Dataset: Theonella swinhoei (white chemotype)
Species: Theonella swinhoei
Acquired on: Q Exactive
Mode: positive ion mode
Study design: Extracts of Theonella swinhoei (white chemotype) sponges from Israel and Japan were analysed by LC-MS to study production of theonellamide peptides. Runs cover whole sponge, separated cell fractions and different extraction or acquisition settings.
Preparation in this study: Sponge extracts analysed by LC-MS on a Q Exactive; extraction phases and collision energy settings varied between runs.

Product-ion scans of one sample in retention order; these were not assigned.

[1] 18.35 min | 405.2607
BEGIN PEAKS
107.0706 | 5;
212.1180 | 100;
313.1445 | 7;
405.2599 | 80
END PEAKS

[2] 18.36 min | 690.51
BEGIN PEAKS
239.2354 | 4;
355.0696 | 12;
356.0701 | 17;
357.0673 | 18;
358.0677 | 15;
549.4880 | 100;
550.4920 | 41
END PEAKS

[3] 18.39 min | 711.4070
BEGIN PEAKS
92.1002 | 12;
265.9428 | 6;
424.9935 | 6;
674.6794 | 6;
711.4067 | 100
END PEAKS

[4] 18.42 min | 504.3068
BEGIN PEAKS
89.0602 | 5;
120.9664 | 6;
133.0854 | 5;
327.2905 | 10;
429.2356 | 20;
447.2475 | 100;
448.2512 | 26
END PEAKS

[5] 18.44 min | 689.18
BEGIN PEAKS
223.0640 | 22;
224.0640 | 12;
225.0411 | 6;
259.1690 | 15;
285.0094 | 18;
286.0108 | 6;
287.0061 | 16;
299.0598 | 29;
300.0627 | 19;
301.0577 | 21;
302.0569 | 5;
355.0693 | 83;
356.0701 | 61;
357.0673 | 100;
358.0678 | 27;
359.0671 | 9;
371.0996 | 5;
372.1015 | 9;
373.0956 | 13;
374.0823 | 5;
375.0797 | 6;
549.4879 | 91
END PEAKS

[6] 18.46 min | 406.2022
BEGIN PEAKS
94.0656 | 4;
195.0917 | 4;
212.1180 | 100;
213.1217 | 18;
313.1442 | 7;
406.2021 | 24
END PEAKS

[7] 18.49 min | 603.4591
BEGIN PEAKS
133.0862 | 2;
148.1591 | 2;
193.8139 | 2;
291.1920 | 24;
293.2091 | 9;
347.2188 | 13;
349.2366 | 2;
588.2206 | 3;
603.4582 | 100
END PEAKS

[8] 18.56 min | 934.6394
BEGIN PEAKS
92.1060 | 10;
122.0661 | 5;
148.1534 | 5;
219.1741 | 8;
230.2277 | 5;
367.8281 | 5;
415.1744 | 100;
416.1766 | 22;
471.2370 | 80;
472.2425 | 12;
527.2999 | 84;
528.3021 | 21;
563.2268 | 26;
564.2297 | 8;
581.2402 | 20;
583.3606 | 11;
619.2860 | 21;
639.4357 | 6;
675.3502 | 20;
731.4105 | 11;
827.5278 | 6;
877.5043 | 6
END PEAKS

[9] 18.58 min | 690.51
BEGIN PEAKS
133.0859 | 9;
181.7874 | 5;
225.0611 | 6;
241.9637 | 4;
286.0093 | 7;
300.0634 | 9;
301.0598 | 20;
302.0583 | 5;
355.0685 | 24;
356.0688 | 46;
357.0668 | 56;
358.0684 | 39;
359.0671 | 7;
374.0870 | 5;
376.0807 | 6;
549.4865 | 100;
550.4883 | 31
END PEAKS

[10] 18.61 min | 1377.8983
BEGIN PEAKS
128.0790 | 1;
245.9611 | 1;
513.3375 | 3;
691.4380 | 10;
709.4489 | 22;
710.3282 | 1;
710.4462 | 7;
762.3602 | 1;
884.3487 | 1;
887.5479 | 4;
888.5582 | 2;
1181.7908 | 2;
1182.8070 | 2;
1332.8734 | 1;
1333.9056 | 2;
1377.8989 | 100
END PEAKS

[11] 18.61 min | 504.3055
BEGIN PEAKS
74.0970 | 4;
89.0601 | 6;
92.0998 | 11;
120.9665 | 5;
133.0862 | 4;
327.2897 | 11;
429.2374 | 19;
447.2469 | 100;
448.2495 | 28
END PEAKS

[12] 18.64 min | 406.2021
BEGIN PEAKS
195.0915 | 5;
212.1179 | 100;
213.1210 | 11;
313.1445 | 9;
406.2021 | 24
END PEAKS

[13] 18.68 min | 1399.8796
BEGIN PEAKS
223.1687 | 2;
495.3292 | 3;
513.3479 | 3;
539.5701 | 3;
651.8412 | 3;
713.4188 | 13;
731.4330 | 26;
732.4335 | 4;
909.5446 | 4;
1399.8774 | 100
END PEAKS

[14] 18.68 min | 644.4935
BEGIN PEAKS
57.9115 | 4;
89.0601 | 99;
92.0999 | 12;
133.0859 | 100;
164.1905 | 4;
177.1123 | 22;
235.9578 | 4;
243.1216 | 5
END PEAKS

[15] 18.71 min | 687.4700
BEGIN PEAKS
133.0862 | 13;
177.1118 | 5;
183.1371 | 5;
223.0632 | 27;
223.1689 | 8;
224.0639 | 5;
225.0423 | 7;
285.0091 | 16;
297.0819 | 6;
299.0605 | 36;
300.0626 | 11;
301.0608 | 8;
303.0190 | 6;
355.0691 | 100;
356.0699 | 43;
357.0676 | 26;
371.0985 | 10;
372.1007 | 7;
373.0770 | 14;
374.0789 | 5;
429.0882 | 6
END PEAKS

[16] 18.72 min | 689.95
BEGIN PEAKS
109.1013 | 4;
133.0857 | 26;
177.1119 | 11;
285.0067 | 4;
287.0062 | 4;
299.0600 | 6;
301.0593 | 6;
355.0694 | 7;
356.0674 | 19;
357.0671 | 28;
358.0674 | 15;
375.0788 | 5;
549.4874 | 100;
550.4883 | 16
END PEAKS

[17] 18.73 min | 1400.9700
BEGIN PEAKS
197.8161 | 10;
223.1688 | 48;
263.1994 | 10;
341.7225 | 11;
345.8125 | 12;
383.4013 | 12;
515.3446 | 14;
713.4199 | 44;
731.4337 | 100;
732.4405 | 25;
891.6186 | 13;
1181.8143 | 18
END PEAKS

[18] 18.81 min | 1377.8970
BEGIN PEAKS
495.3311 | 2;
513.3390 | 4;
691.4394 | 9;
692.4454 | 2;
709.4484 | 22;
710.4538 | 4;
887.5543 | 4;
888.5549 | 2;
1181.7904 | 2;
1182.7888 | 1;
1377.8983 | 100
END PEAKS

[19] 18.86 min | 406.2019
BEGIN PEAKS
195.0915 | 5;
212.1179 | 100;
213.1207 | 13;
301.2521 | 12;
313.1442 | 7;
406.2029 | 23
END PEAKS

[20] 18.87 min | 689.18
BEGIN PEAKS
223.0632 | 25;
224.0632 | 9;
225.0416 | 5;
225.0613 | 11;
259.1694 | 4;
285.0080 | 18;
286.0093 | 11;
287.0061 | 13;
299.0604 | 36;
300.0593 | 18;
301.0585 | 28;
303.0193 | 8;
355.0697 | 69;
356.0702 | 61;
357.0671 | 100;
358.0670 | 31;
373.0941 | 12;
375.0796 | 9;
431.0854 | 9;
549.4868 | 41
END PEAKS

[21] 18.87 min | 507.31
BEGIN PEAKS
77.0851 | 3;
80.0649 | 3;
92.1001 | 3;
96.9955 | 4;
104.1074 | 40;
184.0731 | 62;
184.9726 | 3;
195.0026 | 5;
344.0543 | 3;
490.3322 | 5;
493.7507 | 3;
507.3064 | 100
END PEAKS

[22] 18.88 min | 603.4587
BEGIN PEAKS
56.9751 | 1;
89.0602 | 3;
92.1064 | 4;
126.1490 | 2;
133.0858 | 4;
138.8916 | 2;
172.8763 | 2;
291.1932 | 19;
292.1938 | 2;
293.2078 | 9;
347.2181 | 15;
592.9486 | 2;
603.4579 | 100
END PEAKS

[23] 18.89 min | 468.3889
BEGIN PEAKS
89.0602 | 100;
133.0859 | 80;
134.0894 | 9;
177.1119 | 33;
283.1745 | 39;
327.2890 | 13
END PEAKS

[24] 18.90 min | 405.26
BEGIN PEAKS
212.1178 | 51;
313.1433 | 4;
405.2603 | 100
END PEAKS

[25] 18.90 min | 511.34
BEGIN PEAKS
89.0602 | 78;
133.0858 | 100;
177.1118 | 35;
239.1491 | 8;
283.1745 | 10;
327.2007 | 61;
511.3402 | 44
END PEAKS

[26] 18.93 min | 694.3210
BEGIN PEAKS
69.0704 | 4;
105.0338 | 14;
191.1065 | 100;
321.1696 | 88;
322.1722 | 19
END PEAKS

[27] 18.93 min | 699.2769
BEGIN PEAKS
58.8909 | 4;
71.0866 | 4;
83.0108 | 4;
105.1231 | 4;
191.1060 | 10;
309.3026 | 5;
441.3951 | 5;
588.4579 | 6;
699.2756 | 100
END PEAKS

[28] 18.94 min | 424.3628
BEGIN PEAKS
71.0861 | 4;
89.0601 | 98;
107.0706 | 4;
133.0858 | 100;
151.0959 | 11;
177.1118 | 14;
195.1223 | 8;
239.1485 | 79;
240.1512 | 9;
424.3668 | 8
END PEAKS

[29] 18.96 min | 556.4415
BEGIN PEAKS
89.0602 | 100;
133.0858 | 91;
134.0898 | 5;
177.1120 | 31;
221.1390 | 5;
371.2274 | 11
END PEAKS

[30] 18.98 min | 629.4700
BEGIN PEAKS
90.0188 | 4;
127.8998 | 3;
223.0630 | 5;
287.0080 | 7;
299.0605 | 7;
300.0662 | 4;
301.0590 | 8;
317.2853 | 3;
319.2238 | 18;
355.0699 | 18;
356.0712 | 16;
357.0677 | 34;
358.0682 | 7;
361.0309 | 8;
416.9148 | 4;
504.6921 | 4;
516.3177 | 4;
541.6902 | 4;
586.1345 | 5;
629.4745 | 100
END PEAKS

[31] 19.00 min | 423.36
BEGIN PEAKS
89.0602 | 57;
133.0858 | 75;
151.0968 | 6;
177.1117 | 13;
195.1218 | 9;
239.1484 | 100;
405.3529 | 5;
423.3622 | 27
END PEAKS

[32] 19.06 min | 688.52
BEGIN PEAKS
117.0913 | 10;
133.0857 | 68;
177.1119 | 22;
223.0628 | 31;
224.0638 | 14;
225.0420 | 11;
285.0089 | 19;
286.0079 | 5;
299.0608 | 33;
300.0607 | 25;
301.0581 | 18;
303.0187 | 6;
355.0693 | 100;
356.0700 | 92;
357.0672 | 71;
358.0673 | 14;
371.1012 | 12;
372.1022 | 10;
374.0834 | 5;
375.0739 | 6;
430.0892 | 11;
431.0832 | 5
END PEAKS

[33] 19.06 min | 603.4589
BEGIN PEAKS
89.0607 | 2;
101.8524 | 2;
107.8987 | 2;
125.8945 | 2;
200.8423 | 2;
291.1926 | 23;
292.1965 | 3;
293.2074 | 3;
347.2191 | 11;
457.0035 | 2;
500.8159 | 2;
512.6181 | 2;
535.3354 | 4;
603.4584 | 100
END PEAKS

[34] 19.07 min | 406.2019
BEGIN PEAKS
212.1180 | 100;
213.1214 | 12;
313.1432 | 6;
387.3252 | 11;
388.3293 | 6;
406.2020 | 21
END PEAKS

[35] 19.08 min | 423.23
BEGIN PEAKS
89.0602 | 55;
133.0859 | 67;
151.0965 | 6;
177.1119 | 15;
195.1223 | 7;
239.1485 | 100;
423.2315 | 15
END PEAKS

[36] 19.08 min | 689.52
BEGIN PEAKS
117.0912 | 16;
133.0859 | 100;
177.1121 | 32;
221.1167 | 18;
223.0629 | 14;
224.0649 | 5;
257.2469 | 7;
267.1216 | 13;
285.0072 | 5;
285.1338 | 5;
299.0612 | 18;
301.0601 | 12;
323.1843 | 5;
355.0689 | 36;
356.0705 | 32;
357.0673 | 54;
358.0679 | 15;
395.2427 | 15;
543.2960 | 63;
549.4866 | 56;
599.3574 | 32;
655.4117 | 8
END PEAKS

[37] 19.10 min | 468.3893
BEGIN PEAKS
89.0602 | 100;
133.0859 | 78;
177.1118 | 30;
195.1224 | 6;
239.1486 | 8;
283.1746 | 43;
327.2893 | 6;
451.3189 | 6
END PEAKS

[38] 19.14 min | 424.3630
BEGIN PEAKS
89.0602 | 99;
133.0859 | 100;
151.0965 | 8;
177.1119 | 20;
195.1224 | 7;
239.1486 | 71;
240.1526 | 7
END PEAKS

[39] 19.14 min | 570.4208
BEGIN PEAKS
57.0707 | 29;
59.0499 | 15;
71.0860 | 32;
73.0655 | 6;
85.1016 | 32;
87.0448 | 8;
89.0602 | 100;
92.1065 | 9;
99.1171 | 5;
103.0393 | 95;
103.0755 | 21;
107.0704 | 5;
117.0906 | 6;
131.0701 | 6;
133.0860 | 56;
147.0650 | 10;
177.1118 | 29;
207.1228 | 4;
371.2226 | 5;
483.3581 | 5
END PEAKS

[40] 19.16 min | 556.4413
BEGIN PEAKS
88.9539 | 6;
89.0602 | 97;
89.9348 | 7;
116.0203 | 9;
133.0859 | 100;
134.0901 | 7;
164.0774 | 6;
177.1119 | 31;
211.8916 | 11
END PEAKS

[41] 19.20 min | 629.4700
BEGIN PEAKS
91.0578 | 4;
220.1187 | 3;
223.0627 | 4;
224.0643 | 4;
300.0611 | 4;
301.0620 | 3;
319.2248 | 15;
355.0701 | 14;
356.0712 | 13;
357.0680 | 23;
358.0708 | 11;
359.0262 | 3;
361.0290 | 6;
373.0896 | 3;
375.2521 | 3;
483.1171 | 4;
516.3239 | 5;
517.3314 | 4;
543.3503 | 47;
544.3517 | 26;
594.3387 | 3;
629.4736 | 100
END PEAKS

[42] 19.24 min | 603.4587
BEGIN PEAKS
55.9452 | 2;
80.9868 | 2;
89.0600 | 10;
92.1060 | 4;
215.2444 | 2;
291.1926 | 24;
293.2075 | 3;
347.2191 | 15;
348.2213 | 3;
349.2356 | 2;
416.7290 | 2;
536.0851 | 2;
543.3527 | 2;
551.3570 | 2;
603.4587 | 100
END PEAKS

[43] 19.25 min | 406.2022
BEGIN PEAKS
212.1180 | 100;
213.1211 | 14;
313.1437 | 7;
406.2026 | 24
END PEAKS

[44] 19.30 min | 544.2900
BEGIN PEAKS
191.1064 | 100;
192.1094 | 8;
405.2272 | 7
END PEAKS

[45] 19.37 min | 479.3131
BEGIN PEAKS
96.8827 | 2;
107.9662 | 3;
133.0858 | 3;
216.1864 | 2;
225.1407 | 2;
252.1868 | 2;
347.2093 | 2;
423.3751 | 11;
424.3814 | 3;
461.4274 | 10;
479.3111 | 100
END PEAKS

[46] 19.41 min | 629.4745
BEGIN PEAKS
62.9357 | 5;
235.2946 | 8;
319.2234 | 47;
355.0728 | 11;
357.0701 | 15;
363.8679 | 8;
479.4239 | 9;
516.3208 | 11;
553.2206 | 37;
629.4782 | 100
END PEAKS

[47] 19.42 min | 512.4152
BEGIN PEAKS
57.0706 | 14;
71.0862 | 19;
73.0655 | 5;
85.1016 | 14;
89.0602 | 100;
117.0912 | 5;
133.0858 | 61;
177.1119 | 19;
327.2015 | 6
END PEAKS

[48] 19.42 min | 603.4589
BEGIN PEAKS
75.9970 | 2;
89.9098 | 2;
115.9316 | 2;
138.9392 | 2;
285.0421 | 2;
291.1926 | 30;
292.1933 | 2;
293.2075 | 2;
347.2190 | 14;
603.4586 | 100
END PEAKS

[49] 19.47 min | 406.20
BEGIN PEAKS
89.0602 | 11;
133.0856 | 5;
212.1179 | 100;
213.1210 | 13;
313.1440 | 9;
406.2021 | 50
END PEAKS

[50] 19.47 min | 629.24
BEGIN PEAKS
319.2242 | 8;
357.0685 | 5;
516.3257 | 6;
553.2208 | 100;
554.2239 | 38
END PEAKS

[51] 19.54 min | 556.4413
BEGIN PEAKS
81.0280 | 6;
89.0602 | 100;
92.0991 | 13;
133.0857 | 67;
134.0898 | 9;
177.1124 | 15;
254.2694 | 8
END PEAKS

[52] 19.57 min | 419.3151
BEGIN PEAKS
57.0707 | 35;
71.0862 | 100;
85.1017 | 61;
149.0232 | 76;
150.0267 | 4
END PEAKS

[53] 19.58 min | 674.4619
BEGIN PEAKS
219.1731 | 4;
241.0133 | 4;
267.1219 | 100;
268.1268 | 15;
323.1844 | 99;
324.1883 | 19;
415.1734 | 51;
416.1808 | 8;
433.1870 | 31;
434.1884 | 5;
471.2362 | 42;
472.2415 | 6;
489.2501 | 7;
527.2982 | 35;
528.3059 | 5
END PEAKS

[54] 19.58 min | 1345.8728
BEGIN PEAKS
100.1108 | 3;
150.9898 | 4;
160.2003 | 4;
335.2029 | 4;
659.4130 | 16;
709.4468 | 37;
1345.8687 | 100
END PEAKS

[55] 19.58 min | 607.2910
BEGIN PEAKS
61.0463 | 3;
300.2809 | 3;
313.2983 | 3;
388.1652 | 3;
413.8112 | 3;
417.4337 | 3;
446.2925 | 3;
547.2692 | 15;
548.2681 | 3;
607.2921 | 100
END PEAKS

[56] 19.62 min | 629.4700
BEGIN PEAKS
89.0604 | 4;
92.1002 | 7;
133.0859 | 4;
177.1115 | 3;
291.1909 | 4;
319.2227 | 6;
357.0679 | 5;
387.1510 | 4;
485.3413 | 28;
486.3477 | 6;
516.3262 | 4;
546.4479 | 4;
629.4729 | 100
END PEAKS

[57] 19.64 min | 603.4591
BEGIN PEAKS
54.0091 | 2;
61.9464 | 2;
89.0601 | 3;
136.0485 | 2;
185.0808 | 3;
259.0849 | 3;
291.1924 | 26;
292.1951 | 4;
296.0569 | 3;
347.2187 | 15;
348.2195 | 4;
563.0562 | 3;
603.4592 | 100
END PEAKS

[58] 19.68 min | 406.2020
BEGIN PEAKS
212.1179 | 100;
213.1211 | 13;
281.1900 | 4;
313.1432 | 8;
406.2020 | 24
END PEAKS

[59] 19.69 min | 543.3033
BEGIN PEAKS
293.3455 | 4;
485.3447 | 100;
486.3454 | 28
END PEAKS

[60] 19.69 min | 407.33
BEGIN PEAKS
57.0708 | 4;
89.0607 | 8;
133.0853 | 5;
163.0965 | 8;
195.1234 | 13;
212.1179 | 100;
213.1208 | 17;
281.1886 | 6;
313.1446 | 8;
407.3293 | 36
END PEAKS
